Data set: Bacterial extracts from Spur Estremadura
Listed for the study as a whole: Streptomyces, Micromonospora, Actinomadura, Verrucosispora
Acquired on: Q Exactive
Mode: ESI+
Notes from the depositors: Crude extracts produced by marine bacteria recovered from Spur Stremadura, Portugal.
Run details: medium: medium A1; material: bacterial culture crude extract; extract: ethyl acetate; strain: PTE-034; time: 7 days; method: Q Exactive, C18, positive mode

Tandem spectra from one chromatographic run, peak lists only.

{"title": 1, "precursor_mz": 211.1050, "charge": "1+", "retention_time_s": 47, "Mz": [81.0453,122.0715,134.0601,139.0978,140.0708,151.0865,152.0706,165.1135,211.1068], "rel": [404,586,1750,732,1014,430,9999,467,3916]}

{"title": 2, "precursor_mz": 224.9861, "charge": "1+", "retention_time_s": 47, "Mz": [87.9774,113.0349,148.0756,156.9985,165.0632,165.1018,166.0864,178.9805], "rel": [407,6357,475,9999,436,434,3293,1127]}

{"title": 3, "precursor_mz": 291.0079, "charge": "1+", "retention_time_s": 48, "Mz": [97.0290,128.9977,155.0537,156.9985,178.9804,179.0291,196.9907,221.0506,231.0350,245.0609,249.0455,263.0728], "rel": [487,620,561,4257,8612,537,637,477,9999,404,3833,945]}

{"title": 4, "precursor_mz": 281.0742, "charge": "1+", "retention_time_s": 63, "Mz": [81.0451,84.9600,122.0716,123.0794,135.0158,155.0814,165.0773,169.0470,216.9901,231.1228,240.0062,257.9915,258.0467,281.0734], "rel": [951,1023,3428,9999,896,1629,1269,457,1130,449,2625,931,891,3626]}

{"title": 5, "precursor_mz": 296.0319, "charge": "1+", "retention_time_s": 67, "Mz": [97.0766,125.0713,150.0775,188.0230,197.0005,211.0165,211.1075,227.0113,229.0270,236.1017,245.0219,255.0061,273.0167], "rel": [400,681,410,748,542,4997,590,3327,9999,533,2370,4599,8900]}

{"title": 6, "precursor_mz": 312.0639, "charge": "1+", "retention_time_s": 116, "Mz": [131.0855,136.0620,150.0783,186.9806,188.9960,204.9910,227.0476,243.0424,245.0583,261.0534,271.0374,289.0480,294.1338], "rel": [1251,2120,540,572,609,748,2800,3051,7587,1983,2561,9999,1195]}

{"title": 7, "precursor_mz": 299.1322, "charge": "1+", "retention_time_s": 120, "Mz": [125.1405,164.0933,165.0962,184.0564,198.0760,199.0797,220.0935,235.1156,238.0975,253.1251,263.1130,281.1204,284.1090,299.1315], "rel": [114,231,387,157,1030,2064,146,187,199,438,162,166,103,9999]}

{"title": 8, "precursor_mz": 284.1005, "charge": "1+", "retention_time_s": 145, "Mz": [75.9103,130.0650,144.9669,182.0817,184.0607,220.1146,248.0917,266.1287,277.3199,284.1042], "rel": [264,1171,327,528,1365,589,330,500,305,9999]}

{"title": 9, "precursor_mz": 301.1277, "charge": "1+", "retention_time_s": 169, "Mz": [130.0652,169.0759,170.0600,187.0863,211.0865,239.0813,242.0927,247.0865,256.1162,260.1199,283.1075,284.1028], "rel": [9999,695,3139,771,1377,2563,734,604,1836,443,9525,7367]}

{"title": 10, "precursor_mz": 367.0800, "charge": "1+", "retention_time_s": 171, "Mz": [211.9870,227.9823,241.0634,257.0583,259.0739,282.0295,283.0009,285.0525,286.0238,298.0614,303.0636,312.0399,326.0547,344.0664], "rel": [895,1271,1689,1511,2925,4077,1462,2932,1089,859,8222,1876,6728,9999]}

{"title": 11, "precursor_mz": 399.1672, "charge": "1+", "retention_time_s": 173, "Mz": [95.0345,121.0499,134.0574,137.0812,150.0888,176.1045,181.9273,196.9508,222.0849,233.1258,248.1494,278.1470,321.1530,399.1668], "rel": [349,282,729,439,690,2215,272,761,4514,436,2661,965,550,9999]}

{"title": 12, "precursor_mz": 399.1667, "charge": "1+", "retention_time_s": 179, "Mz": [90.9770,95.0343,134.0573,137.0809,150.0887,169.0706,176.1044,222.0848,233.1257,248.1494,278.1472,321.1533,336.1746,399.1667], "rel": [374,284,676,420,460,298,2068,3945,279,2636,924,505,265,9999]}

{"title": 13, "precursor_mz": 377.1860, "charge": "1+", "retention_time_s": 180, "Mz": [112.0759,137.0710,152.0946,154.0975,155.0817,167.0816,213.1600,215.0850,216.0693,233.0961,238.1552,239.1389,256.1652,317.1526], "rel": [2279,804,855,3352,1112,3049,2810,3518,909,1889,1143,2966,4121,9999]}

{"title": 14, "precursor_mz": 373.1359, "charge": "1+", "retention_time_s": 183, "Mz": [90.9771,122.0714,123.0793,227.0425,239.1178,241.1334,249.1343,275.1510,293.1607,373.1349], "rel": [1063,2330,9999,685,3020,1470,428,900,4233,3598]}

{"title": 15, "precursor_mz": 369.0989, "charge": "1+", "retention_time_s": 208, "Mz": [90.9771,91.0546,122.0715,158.9642,210.0082,226.0034,228.0197,253.9983,272.0089,328.0720,346.0825], "rel": [2744,657,787,777,1255,669,433,9999,1533,1410,900]}

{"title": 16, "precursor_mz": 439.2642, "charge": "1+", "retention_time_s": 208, "Mz": [278.1472,318.2149,336.2254,362.2046,379.2314,439.2639], "rel": [649,834,1366,1395,9999,7582]}

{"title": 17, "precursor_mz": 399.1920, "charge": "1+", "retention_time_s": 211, "Mz": [121.0650,147.0916,279.1338,399.1907], "rel": [2002,9999,2149,483]}

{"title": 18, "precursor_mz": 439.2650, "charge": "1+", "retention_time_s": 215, "Mz": [201.1024,219.0995,236.7711,243.0610,278.1465,318.2152,336.2254,361.2188,362.2040,379.1828,379.2316,439.2647], "rel": [421,791,460,495,1075,550,1321,568,1166,709,9999,8402]}

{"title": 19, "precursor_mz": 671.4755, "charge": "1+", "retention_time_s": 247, "Mz": [112.0759,137.0709,154.0975,155.0815,195.1491,196.1331,213.1597,238.1550,239.1390,256.1654,279.2067,297.2170,357.2496,379.2316], "rel": [2531,933,3332,807,1837,1059,5976,1789,3247,9999,1636,7621,2627,3340]}

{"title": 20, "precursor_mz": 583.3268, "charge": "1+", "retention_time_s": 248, "Mz": [185.0710,213.0658,227.0815,379.2313], "rel": [2497,6957,9999,879]}

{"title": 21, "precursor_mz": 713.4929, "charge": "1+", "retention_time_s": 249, "Mz": [112.0759,129.1020,154.0976,155.0821,172.1082,195.1492,196.1338,213.1597,238.1546,239.1389,256.1654,279.2067,297.2172,357.2491], "rel": [1924,698,3335,560,904,1760,986,5410,1647,3408,9999,2123,6718,2507]}

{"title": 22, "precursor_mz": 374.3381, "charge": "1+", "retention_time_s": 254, "Mz": [98.0968,116.1072,182.1539,199.1806,200.1649,217.1911,283.2379,301.2484], "rel": [1752,1586,2001,850,648,1683,9999,7255]}

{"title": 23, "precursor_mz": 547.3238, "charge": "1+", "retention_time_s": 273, "Mz": [79.0549,91.0544,105.0703,112.0760,131.0860,143.0854,145.1009,155.0855,157.1011,169.1010,171.1163,197.1326,452.2795,502.2789], "rel": [6999,6707,9999,8982,8855,8669,8762,6745,7495,7965,8084,6372,8914,7309]}

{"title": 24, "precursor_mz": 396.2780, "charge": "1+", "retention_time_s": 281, "Mz": [105.0703,121.0651,145.0648,182.0813,185.0960,299.2004,317.2106,378.2269,396.2743], "rel": [998,2136,3786,698,406,9999,466,675,1210]}

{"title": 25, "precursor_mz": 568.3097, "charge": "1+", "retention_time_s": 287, "Mz": [229.0949,278.1494,315.0980,318.2156,319.1991,336.2262,362.2049,362.2469,379.2320,550.1821,568.3106], "rel": [257,329,307,464,4819,2268,2656,200,3073,299,9999]}

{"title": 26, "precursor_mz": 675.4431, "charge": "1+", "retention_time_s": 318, "Mz": [247.1278,248.1309,318.2157,319.1990,336.2256,362.2050,379.2306,675.4417], "rel": [1132,293,399,2441,5917,1290,372,9999]}

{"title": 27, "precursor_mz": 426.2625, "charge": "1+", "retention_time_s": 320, "Mz": [87.0446,175.0604,204.0595,205.1397,273.1745,341.1830,342.1908], "rel": [9999,4794,1551,2849,3515,1410,821]}

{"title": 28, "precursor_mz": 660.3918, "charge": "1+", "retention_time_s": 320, "Mz": [90.9482,155.9868,196.0181,198.0343,214.0286,238.0644,256.0785,257.0836,311.0944,340.1325,369.1346,422.2114,440.2231,458.2337], "rel": [650,871,474,471,809,1990,991,559,494,510,502,9999,1534,3235]}

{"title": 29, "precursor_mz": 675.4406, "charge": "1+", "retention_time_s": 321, "Mz": [247.1276,278.1474,318.2146,319.1989,336.2255,362.2049,675.4413], "rel": [320,271,538,2202,5908,1755,9999]}

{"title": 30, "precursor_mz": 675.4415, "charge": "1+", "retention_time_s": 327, "Mz": [278.1473,318.2151,319.1990,336.2255,362.2047,675.4413], "rel": [312,480,2038,5351,2307,9999]}

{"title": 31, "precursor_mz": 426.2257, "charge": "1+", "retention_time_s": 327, "Mz": [100.0760,200.1506,209.1325,210.1359,214.1670,227.1430,228.1469,320.2451,338.2558,355.2825,373.2928,391.3034,409.3139,426.2247], "rel": [202,107,132,171,123,121,168,638,1377,2427,943,232,342,9999]}

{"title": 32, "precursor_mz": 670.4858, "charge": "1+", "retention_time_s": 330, "Mz": [94.0655,112.0760,178.1225,195.1491,196.1332,213.1597,239.1389,256.1653,279.2065,297.2170,349.2234,357.2495,451.2913,552.3747], "rel": [538,2074,719,2392,1478,7177,1351,1976,2602,9999,873,825,2013,1083]}

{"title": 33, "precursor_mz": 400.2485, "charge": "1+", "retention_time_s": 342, "Mz": [81.0704,95.0861,119.0859,133.1011,140.0706,168.0656,175.1480,182.0814,208.0970,220.0965,224.0919,238.1074,364.2545,382.2355], "rel": [3250,2242,2683,2507,4027,9999,5992,6324,4708,2596,1993,2488,2000,4153]}

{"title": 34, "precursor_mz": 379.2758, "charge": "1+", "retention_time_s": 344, "Mz": [161.1073,203.1431,219.1743,379.2741], "rel": [8329,454,9999,1099]}

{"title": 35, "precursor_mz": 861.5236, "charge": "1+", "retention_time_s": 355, "Mz": [235.1305,288.1201,412.2461,472.2668], "rel": [1516,1632,7768,9999]}

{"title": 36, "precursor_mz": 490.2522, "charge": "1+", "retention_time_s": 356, "Mz": [123.0794,182.0812,187.0232,188.0311,212.0917,430.2600,490.2552], "rel": [9999,534,934,3872,620,629,4377]}

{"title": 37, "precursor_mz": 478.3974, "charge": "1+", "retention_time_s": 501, "Mz": [85.1017,149.0233,167.0341,203.0940,206.0810,220.0966,221.1048,236.1281], "rel": [4128,4323,504,702,1510,722,2109,9999]}
